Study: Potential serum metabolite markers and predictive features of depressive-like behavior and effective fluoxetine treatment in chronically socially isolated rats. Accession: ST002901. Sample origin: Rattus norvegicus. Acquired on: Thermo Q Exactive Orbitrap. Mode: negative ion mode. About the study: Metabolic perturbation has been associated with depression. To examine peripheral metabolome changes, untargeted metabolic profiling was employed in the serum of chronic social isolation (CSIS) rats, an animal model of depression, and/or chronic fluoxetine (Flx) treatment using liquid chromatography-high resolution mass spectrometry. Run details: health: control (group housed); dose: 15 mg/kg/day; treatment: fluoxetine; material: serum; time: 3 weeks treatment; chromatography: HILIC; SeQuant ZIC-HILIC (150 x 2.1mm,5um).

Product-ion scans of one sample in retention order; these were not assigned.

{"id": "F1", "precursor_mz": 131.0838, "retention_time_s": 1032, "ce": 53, "mz_values": [59.4684,85.0668,96.4921,97.3583,102.3140,121.3195,131.0839], "intensity_values": [10,11,11,11,12,13,100]}

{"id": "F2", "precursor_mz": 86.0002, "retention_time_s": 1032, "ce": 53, "mz_values": [54.3019,57.7706,86.0001], "intensity_values": [51,44,100]}

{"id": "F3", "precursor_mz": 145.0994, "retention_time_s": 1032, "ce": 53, "mz_values": [53.8290,75.2716,75.8908,77.2605,100.8168,121.7684,145.0993], "intensity_values": [33,50,44,38,47,53,100]}

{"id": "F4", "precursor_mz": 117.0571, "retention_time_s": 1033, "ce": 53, "mz_values": [73.0300,99.9270,101.9332], "intensity_values": [47,100,35]}

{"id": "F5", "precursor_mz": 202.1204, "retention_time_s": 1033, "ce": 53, "mz_values": [96.9042,124.8973,157.0995,175.8941,202.1204], "intensity_values": [66,54,100,56,88]}

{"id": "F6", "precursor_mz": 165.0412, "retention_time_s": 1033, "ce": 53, "mz_values": [75.0090,79.7134,95.5851,117.5838,165.0417], "intensity_values": [70,38,45,43,100]}

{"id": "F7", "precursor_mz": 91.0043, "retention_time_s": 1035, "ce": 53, "mz_values": [51.1045,53.1704,66.4743,84.8518], "intensity_values": [88,100,84,99]}

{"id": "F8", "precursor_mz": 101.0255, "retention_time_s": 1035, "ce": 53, "mz_values": [52.9260,59.0137,73.0300,91.9741,101.0254], "intensity_values": [72,94,88,83,100]}

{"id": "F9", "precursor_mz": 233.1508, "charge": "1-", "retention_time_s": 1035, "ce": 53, "mz_values": [73.5883,73.5923,79.1697,82.1794,91.0221,94.9689,102.2228,134.9635], "intensity_values": [83,91,97,96,95,100,87,97]}

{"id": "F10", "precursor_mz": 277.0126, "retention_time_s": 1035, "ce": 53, "mz_values": [87.9259,103.9216,163.0870,182.0895,182.9864,187.0191,198.9751], "intensity_values": [68,66,69,56,57,100,56]}

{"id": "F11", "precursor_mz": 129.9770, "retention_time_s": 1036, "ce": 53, "mz_values": [61.6946,61.9883,66.1516,67.5850,83.6380], "intensity_values": [22,100,22,23,24]}

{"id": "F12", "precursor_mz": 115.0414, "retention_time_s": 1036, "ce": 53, "mz_values": [53.8540,58.5046,59.9085,62.0792,91.9752,100.2384], "intensity_values": [90,75,99,90,100,95]}

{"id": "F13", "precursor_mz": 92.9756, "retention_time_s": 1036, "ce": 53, "mz_values": [63.5276,67.0292,76.6170,79.7628], "intensity_values": [93,86,86,100]}

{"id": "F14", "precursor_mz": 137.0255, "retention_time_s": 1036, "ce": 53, "mz_values": [91.8965,93.0357,102.0053,105.0308,137.0256], "intensity_values": [18,100,18,18,26]}

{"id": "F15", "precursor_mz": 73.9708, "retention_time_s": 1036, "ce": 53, "mz_values": [62.3478,64.9939,66.6736,66.6825], "intensity_values": [100,94,99,100]}

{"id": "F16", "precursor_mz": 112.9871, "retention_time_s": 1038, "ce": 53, "mz_values": [67.0143,68.9958,75.8942,87.0534,112.9872], "intensity_values": [5,100,5,5,5]}

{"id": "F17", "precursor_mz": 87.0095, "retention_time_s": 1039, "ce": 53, "mz_values": [53.5871,61.4434,71.4227,87.0092], "intensity_values": [31,28,28,100]}

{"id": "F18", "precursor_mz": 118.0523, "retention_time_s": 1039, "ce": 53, "mz_values": [71.0654,74.0248,89.4529,90.1334], "intensity_values": [56,100,57,56]}

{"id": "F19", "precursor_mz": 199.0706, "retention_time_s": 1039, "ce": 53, "mz_values": [53.3183,66.3885,71.7081,76.2992,84.9410,113.3940,131.0841], "intensity_values": [22,24,32,27,25,28,100]}

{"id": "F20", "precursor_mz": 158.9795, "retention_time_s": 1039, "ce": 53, "mz_values": [94.6383,99.2766,99.4588,111.5871,130.9848,133.6235], "intensity_values": [68,64,61,64,100,62]}

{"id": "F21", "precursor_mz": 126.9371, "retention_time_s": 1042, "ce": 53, "mz_values": [53.6230,63.3500,66.5001,72.1300,82.9467], "intensity_values": [25,25,22,26,100]}

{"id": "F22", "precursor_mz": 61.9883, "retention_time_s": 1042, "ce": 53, "mz_values": [61.9883], "intensity_values": [100]}

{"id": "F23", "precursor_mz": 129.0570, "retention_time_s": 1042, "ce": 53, "mz_values": [73.9699,84.9438,87.9967,126.0992], "intensity_values": [35,100,47,47]}

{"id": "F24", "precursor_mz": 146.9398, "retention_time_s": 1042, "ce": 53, "mz_values": [61.9883,66.0964,82.0366,87.9260,89.0253,91.8641,102.9497,138.1094], "intensity_values": [100,4,4,6,11,4,9,4]}

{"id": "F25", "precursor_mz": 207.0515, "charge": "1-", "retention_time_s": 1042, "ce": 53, "mz_values": [52.0812,62.5041,74.1563,91.7786,91.9762,163.3345], "intensity_values": [99,85,90,82,92,100]}

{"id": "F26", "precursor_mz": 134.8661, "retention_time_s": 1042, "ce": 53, "mz_values": [75.0089,89.0251,134.8668], "intensity_values": [54,18,100]}

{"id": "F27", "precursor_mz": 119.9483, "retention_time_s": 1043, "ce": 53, "mz_values": [61.9883,65.2705,72.5346,75.1732,76.5799], "intensity_values": [100,12,12,11,13]}

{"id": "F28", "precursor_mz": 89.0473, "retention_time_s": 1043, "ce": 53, "mz_values": [71.0139,87.0093], "intensity_values": [100,59]}

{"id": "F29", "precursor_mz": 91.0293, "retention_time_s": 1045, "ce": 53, "mz_values": [50.3611,51.9052,63.5710,91.0295], "intensity_values": [24,27,25,100]}

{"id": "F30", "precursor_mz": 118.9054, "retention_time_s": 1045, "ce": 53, "mz_values": [51.3500,55.1149,58.5887,61.4070,62.5139,64.4806,65.6030,65.9399,83.3259,98.3319], "intensity_values": [77,79,100,81,75,74,74,80,87,90]}

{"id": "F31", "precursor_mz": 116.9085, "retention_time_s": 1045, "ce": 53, "mz_values": [71.0503,73.0295,91.9755,99.9265], "intensity_values": [58,46,33,100]}

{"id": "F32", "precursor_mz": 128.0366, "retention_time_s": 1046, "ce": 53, "mz_values": [54.5089,58.8306,59.8141,64.1554,80.8536,104.1130,114.4097,128.0367], "intensity_values": [48,43,48,46,40,54,48,100]}

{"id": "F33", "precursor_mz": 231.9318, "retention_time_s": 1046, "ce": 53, "mz_values": [98.9977,104.9694,108.9957,204.2253], "intensity_values": [94,87,100,93]}

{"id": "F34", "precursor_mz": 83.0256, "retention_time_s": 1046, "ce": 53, "mz_values": [53.2607,57.3724,72.5551,74.3183,83.0257], "intensity_values": [39,40,47,45,100]}

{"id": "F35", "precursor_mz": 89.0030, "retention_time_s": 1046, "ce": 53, "mz_values": [71.0139,72.9932,87.0094], "intensity_values": [100,18,67]}

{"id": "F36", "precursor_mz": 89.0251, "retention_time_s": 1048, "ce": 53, "mz_values": [71.0138,87.0095,89.0252], "intensity_values": [3,2,100]}

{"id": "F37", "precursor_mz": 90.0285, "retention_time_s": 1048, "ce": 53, "mz_values": [54.5730,64.1426,65.4274,90.0285], "intensity_values": [4,4,4,100]}

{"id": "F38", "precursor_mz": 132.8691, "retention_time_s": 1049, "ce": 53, "mz_values": [51.8274,52.3307,63.7198,82.5527,119.6591,132.8692], "intensity_values": [7,7,7,7,8,100]}

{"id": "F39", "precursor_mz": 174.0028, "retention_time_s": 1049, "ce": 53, "mz_values": [54.7837,59.3562,61.9882,75.1609,97.7818,149.1505,167.2445], "intensity_values": [3,3,100,3,4,4,4]}

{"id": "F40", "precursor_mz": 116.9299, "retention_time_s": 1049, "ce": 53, "mz_values": [73.0295,92.0390,99.9268,116.9296], "intensity_values": [65,34,100,46]}

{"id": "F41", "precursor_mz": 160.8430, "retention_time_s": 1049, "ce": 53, "mz_values": [55.5296,64.2243,69.2436,73.0297,91.9736,109.6919,160.8440], "intensity_values": [58,50,46,100,60,58,86]}

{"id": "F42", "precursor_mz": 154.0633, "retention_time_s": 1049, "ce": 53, "mz_values": [53.1758,57.9914,154.0640], "intensity_values": [86,81,100]}

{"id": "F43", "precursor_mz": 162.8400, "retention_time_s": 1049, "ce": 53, "mz_values": [92.8826,110.0962,123.1140,162.8404], "intensity_values": [48,41,39,100]}

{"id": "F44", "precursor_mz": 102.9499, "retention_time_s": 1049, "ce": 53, "mz_values": [57.0345,59.0137,67.0417,73.0298,86.0400], "intensity_values": [28,100,30,42,30]}

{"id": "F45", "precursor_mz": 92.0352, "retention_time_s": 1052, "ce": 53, "mz_values": [51.8602,57.3221,58.8703,61.7401,70.2017,85.0669,92.0352], "intensity_values": [3,3,3,3,4,4,100]}

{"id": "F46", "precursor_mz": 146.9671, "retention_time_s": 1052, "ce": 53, "mz_values": [61.9883,65.8857,87.0093,102.9500,125.9998], "intensity_values": [100,3,4,4,4]}

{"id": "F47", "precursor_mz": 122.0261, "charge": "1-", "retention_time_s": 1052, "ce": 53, "mz_values": [61.9883,87.1091,94.0308,122.0261], "intensity_values": [99,34,76,100]}

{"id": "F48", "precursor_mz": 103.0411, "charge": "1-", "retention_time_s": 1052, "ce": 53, "mz_values": [54.9864,59.8015], "intensity_values": [94,100]}

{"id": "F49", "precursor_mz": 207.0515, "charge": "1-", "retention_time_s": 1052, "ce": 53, "mz_values": [66.0406,91.9762,124.0940,148.0953], "intensity_values": [84,100,84,96]}

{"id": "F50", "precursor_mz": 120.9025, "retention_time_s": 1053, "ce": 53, "mz_values": [50.0020,58.0598,72.9878], "intensity_values": [95,94,100]}

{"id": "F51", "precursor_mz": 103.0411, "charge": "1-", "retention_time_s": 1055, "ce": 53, "mz_values": [57.0344,59.0136,73.0297,103.0413], "intensity_values": [38,62,57,100]}

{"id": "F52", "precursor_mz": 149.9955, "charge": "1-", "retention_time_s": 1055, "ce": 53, "mz_values": [50.2501,60.7798,61.1770,80.3263,80.4661,121.7947,123.3475], "intensity_values": [70,88,80,87,81,100,88]}

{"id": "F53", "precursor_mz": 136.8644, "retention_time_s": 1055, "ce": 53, "mz_values": [70.3607,77.5137,86.7171,93.0356,115.4791,117.7280,136.8645], "intensity_values": [26,26,24,100,26,28,99]}

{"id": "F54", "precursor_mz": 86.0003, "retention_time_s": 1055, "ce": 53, "mz_values": [64.1748,66.2625,78.9967,82.9397,86.0000], "intensity_values": [28,28,30,30,100]}

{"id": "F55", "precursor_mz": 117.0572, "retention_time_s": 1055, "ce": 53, "mz_values": [73.0298,99.9267,117.0573], "intensity_values": [64,100,51]}

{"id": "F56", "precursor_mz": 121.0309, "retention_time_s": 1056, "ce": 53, "mz_values": [50.7644,52.9309,55.4398,56.0210,64.5345,75.6781,77.7050,82.3218,82.3290,91.8524,121.0309], "intensity_values": [11,10,11,14,13,13,11,12,14,16,100]}

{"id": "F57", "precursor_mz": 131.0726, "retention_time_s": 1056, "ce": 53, "mz_values": [80.1126,85.0664,131.0730], "intensity_values": [41,77,100]}

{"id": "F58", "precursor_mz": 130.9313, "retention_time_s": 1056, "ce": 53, "mz_values": [50.6515,61.4490,71.8274,80.6917,85.7341,97.2802,108.3892,111.5639,125.7917], "intensity_values": [74,83,87,84,100,96,97,95,100]}

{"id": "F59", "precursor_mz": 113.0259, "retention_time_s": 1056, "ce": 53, "mz_values": [68.9958,73.9237,85.0304], "intensity_values": [100,6,6]}

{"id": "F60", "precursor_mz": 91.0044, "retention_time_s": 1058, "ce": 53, "mz_values": [83.0135], "intensity_values": [100]}
